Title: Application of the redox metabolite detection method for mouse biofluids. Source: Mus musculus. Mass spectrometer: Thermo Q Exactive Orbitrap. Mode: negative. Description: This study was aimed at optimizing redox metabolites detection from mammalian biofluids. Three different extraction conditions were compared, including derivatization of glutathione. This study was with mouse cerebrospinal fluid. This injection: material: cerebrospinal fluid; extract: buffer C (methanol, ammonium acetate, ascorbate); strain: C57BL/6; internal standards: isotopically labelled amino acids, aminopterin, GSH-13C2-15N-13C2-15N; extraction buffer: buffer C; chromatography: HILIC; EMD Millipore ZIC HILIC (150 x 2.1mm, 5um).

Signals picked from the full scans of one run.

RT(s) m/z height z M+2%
3 122.036 6.2e4 - -
5 394.965 7.7e4 - -
6 108.046 1.8e4 - -
9 173.046 1.8e4 - -
11 394.966 8.6e4 - -
11 112.004 2.0e4 - -
11 166.066 1.9e4 - -
11 123.009 1.8e4 - -
11 464.991 1.6e4 - -
14 138.056 2.5e4 - -
17 93.019 3.4e4 - -
18 394.966 5.4e4 - -
18 272.883 4.0e4 - -
18 145.014 2.4e4 - -
18 221.155 1.9e4 - -
20 108.046 2.1e4 - -
20 125.036 2.0e4 - -
20 166.044 1.9e4 - -
20 72.993 1.7e4 - -
23 134.047 3.5e4 - -
23 126.092 1.9e4 - -
24 133.066 2.9e4 - -
24 125.097 2.4e4 - -
24 213.015 2.2e4 - -
24 138.941 2.1e4 - -
24 221.118 1.7e4 - -
26 165.997 2.4e4 - -
26 198.004 2.0e4 - -
26 78.967 1.8e4 - -
26 146.966 1.6e4 - -
27 194.940 1.9e4 - -
27 213.150 1.7e4 - -
29 166.023 2.1e4 - -
29 143.035 2.1e4 - -
29 192.103 2.0e4 - -
29 197.097 1.9e4 - -
29 206.047 1.8e4 - -
29 168.013 1.7e4 - -
31 86.000 1.8e4 - -
32 257.982 5.1e4 - -
